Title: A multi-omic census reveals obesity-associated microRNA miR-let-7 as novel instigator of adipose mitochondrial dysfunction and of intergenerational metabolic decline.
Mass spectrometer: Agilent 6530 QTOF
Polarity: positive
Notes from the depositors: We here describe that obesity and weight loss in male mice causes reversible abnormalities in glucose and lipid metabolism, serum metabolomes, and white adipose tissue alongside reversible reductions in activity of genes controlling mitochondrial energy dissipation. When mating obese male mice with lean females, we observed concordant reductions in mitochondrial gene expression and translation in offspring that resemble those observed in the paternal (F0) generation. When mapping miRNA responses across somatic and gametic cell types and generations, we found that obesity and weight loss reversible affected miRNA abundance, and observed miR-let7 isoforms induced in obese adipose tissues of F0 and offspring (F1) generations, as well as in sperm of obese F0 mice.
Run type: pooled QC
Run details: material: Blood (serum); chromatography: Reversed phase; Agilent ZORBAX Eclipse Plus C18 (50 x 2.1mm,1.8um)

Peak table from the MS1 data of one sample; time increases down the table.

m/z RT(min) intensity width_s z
1011.139 4.80 1.1e3 2 1
103.055 4.80 8.7e2 2 -
988.518 4.80 7.0e2 2 -
1014.488 4.80 3.4e3 2 2
395.148 4.80 2.8e3 2 -
601.266 4.80 1.1e3 3 -
165.038 4.80 9.9e2 2 -
745.197 4.80 8.5e2 2 -
169.026 4.80 8.1e2 2 -
132.101 4.81 8.6e2 5 -
676.658 4.81 8.1e2 3 3
1025.473 4.81 7.8e2 2 -
182.986 4.82 1.3e3 5 -
675.869 4.82 8.1e2 4 3
849.357 4.82 8.0e2 2 -
1013.550 4.82 7.2e2 4 -
406.206 4.82 3.7e3 2 2
960.413 4.82 3.2e3 3 2
624.304 4.82 1.9e3 3 -
480.715 4.82 1.6e3 2 -
737.652 4.82 9.4e2 1 -
473.476 4.82 9.0e2 2 -
640.616 4.83 3.7e3 2 3
960.422 4.83 3.7e3 2 2
897.945 4.83 3.4e3 3 2
220.137 4.83 3.3e3 2 -
635.291 4.83 3.1e3 2 3
281.175 4.83 2.4e3 2 -
480.960 4.83 1.8e3 3 -
631.295 4.83 1.6e3 2 -
963.416 4.83 1.5e3 3 2
908.934 4.83 1.0e3 2 2
959.935 4.83 1.0e3 2 -
477.225 4.83 9.1e2 2 -
971.912 4.83 7.1e2 3 -
702.215 4.83 6.9e2 2 -
946.940 4.83 2.2e3 3 -
598.966 4.83 1.5e3 2 3
963.429 4.83 1.4e3 2 2
624.637 4.83 8.8e2 2 -
966.432 4.84 1.6e3 2 2
477.144 4.84 9.1e2 3 -
967.419 4.84 8.7e2 2 -
174.112 4.85 4.1e3 2 -
337.127 4.85 2.2e3 2 -
76.041 4.85 7.7e2 2 -
461.156 4.85 2.4e3 2 -
483.138 4.85 1.9e3 2 -
439.172 4.85 1.3e3 1 -
352.175 4.85 7.8e2 2 -
983.993 4.86 3.5e3 2 -
655.666 4.86 1.9e3 1 3
983.012 4.86 4.1e3 2 -
994.477 4.86 1.9e3 2 2
860.912 4.86 1.1e3 3 -
166.086 4.86 7.5e2 2 -
983.196 4.87 3.5e3 2 -
208.098 4.87 3.3e3 2 -
245.138 4.87 2.8e3 2 -
818.742 4.87 1.2e3 1 3
819.404 4.87 9.9e2 2 -
120.080 4.87 8.9e2 2 -
253.120 4.87 1.0e3 1 -
714.346 4.88 8.7e2 1 -
965.182 4.88 7.3e2 2 -
354.157 4.88 3.6e3 2 -
116.071 4.88 3.2e3 2 -
184.133 4.88 1.7e3 2 -
224.127 4.88 1.4e3 2 -
955.164 4.88 7.9e2 2 -
1020.934 4.88 7.8e2 2 -
965.476 4.88 7.3e2 1 -
1041.994 4.89 1.6e3 3 -
605.367 4.89 1.1e3 2 -
981.479 4.90 4.1e3 2 -
304.192 4.90 3.3e3 1 -
980.622 4.90 2.7e3 1 -
981.601 4.90 2.4e3 2 -
1004.338 4.90 1.0e3 1 -
76.041 4.90 1.8e3 1 -
405.039 4.90 8.9e2 5 -
392.256 4.91 7.5e2 3 -
723.217 4.91 1.0e3 1 -
77.040 4.92 8.0e2 3 -
755.152 4.92 8.0e2 3 -
165.091 4.92 7.1e2 3 -
792.339 4.93 8.9e2 3 -
137.133 4.94 1.5e3 4 -
893.821 4.97 1.1e3 2 -
968.510 4.97 8.6e2 3 -
1021.367 4.97 8.2e2 2 -
969.106 4.97 7.1e2 1 -
968.701 4.97 1.2e3 2 -
1021.229 4.97 8.1e2 3 -
304.179 4.98 1.8e3 3 -
461.155 4.98 1.4e3 2 -
206.079 4.98 1.1e3 2 -
1021.643 4.98 1.0e3 2 -
326.159 4.98 1.2e3 1 -
1021.783 4.98 7.2e2 2 -
455.084 5.01 1.1e3 4 -
855.230 5.01 8.5e2 3 -
209.116 5.01 7.7e2 2 -
843.206 5.01 3.8e3 2 1
827.232 5.01 2.9e3 2 -
449.067 5.01 2.5e3 3 -
125.000 5.01 2.3e3 2 -
169.026 5.01 1.3e3 2 -
165.091 5.01 1.2e3 2 -
121.141 5.01 9.1e2 4 -
77.039 5.02 1.7e3 2 -
846.228 5.02 7.5e2 2 -
549.211 5.02 1.2e3 5 1
337.162 5.02 1.1e3 3 -
846.044 5.02 1.1e3 4 -
437.115 5.02 8.0e2 2 -
845.832 5.03 1.1e3 2 -
423.200 5.03 1.1e3 2 -
867.368 5.03 2.2e3 2 1
505.179 5.04 1.4e3 2 -
100.076 5.06 1.7e3 8 -
158.003 5.06 7.3e2 9 -
260.164 5.07 1.4e3 2 -
171.103 5.07 9.7e2 2 -
484.145 5.08 1.8e3 2 -
165.091 5.08 1.5e3 3 -
239.064 5.08 9.6e2 2 -
931.258 5.08 2.6e3 2 1
915.286 5.08 1.7e3 1 -
169.026 5.08 1.1e3 2 -
899.309 5.08 1.1e3 1 -
937.276 5.09 4.1e3 2 1
493.092 5.09 3.0e3 3 1
125.000 5.09 2.6e3 2 -
77.039 5.09 1.2e3 3 -
381.189 5.09 1.1e3 3 -
143.032 5.09 9.8e2 5 -
499.113 5.10 1.5e3 3 -
464.166 5.10 1.4e3 2 -
137.133 5.10 1.4e3 2 -
970.585 5.12 2.2e3 3 -
351.124 5.13 7.1e2 2 -
828.087 5.14 7.8e2 3 -
537.120 5.15 2.5e3 3 1
1025.329 5.15 1.4e3 2 -
500.231 5.15 1.8e3 2 -
125.000 5.15 1.8e3 5 -
528.167 5.16 3.2e3 2 -
543.135 5.16 1.9e3 2 1
198.147 5.17 9.7e2 1 -
310.202 5.17 6.9e2 2 -
185.115 5.18 1.8e3 3 -
351.118 5.18 8.6e2 3 -
163.132 5.18 4.1e3 3 -
169.027 5.19 6.9e2 5 -
536.762 5.19 2.4e3 2 -
288.218 5.19 1.2e3 2 -
107.070 5.19 1.0e3 2 -
581.145 5.20 3.2e3 2 1
283.093 5.20 1.1e3 3 -
587.163 5.20 2.9e3 3 -
309.225 5.22 8.8e2 3 -
417.134 5.23 7.9e2 7 -
591.276 5.23 1.0e3 3 -
631.189 5.24 3.9e3 3 1
395.148 5.24 1.4e3 12 -
331.210 5.24 1.3e3 4 -
188.128 5.24 1.1e3 2 -
305.107 5.24 1.0e3 3 -
625.172 5.24 1.9e3 3 1
313.090 5.24 1.1e3 3 -
248.167 5.25 1.2e3 2 -
309.229 5.25 9.7e2 3 -
417.128 5.26 7.4e2 8 -
675.214 5.27 3.2e3 2 -
669.201 5.28 1.1e3 3 -
89.060 5.28 8.3e2 1 -
151.096 5.28 1.4e3 2 -
133.087 5.28 9.4e2 1 -
1000.254 5.29 2.1e3 2 -
1000.000 5.29 1.8e3 2 2
1000.755 5.29 1.2e3 2 -
661.310 5.30 2.6e3 2 -
719.242 5.30 8.8e2 3 -
699.264 5.30 8.8e2 2 -
232.098 5.32 8.6e2 5 -
308.147 5.33 8.9e2 2 -
741.287 5.33 2.5e3 2 1
382.696 5.35 2.0e3 2 2
747.355 5.36 4.3e3 2 1
785.312 5.36 1.1e3 2 -
205.085 5.36 3.0e3 2 -
165.090 5.36 9.4e2 2 -
246.243 5.37 2.6e3 2 -
404.712 5.38 2.7e3 2 2
813.364 5.38 2.0e3 2 1
791.374 5.38 9.9e2 2 -
808.412 5.38 2.2e3 2 1
407.189 5.38 1.7e3 2 -
116.071 5.38 1.3e3 2 -
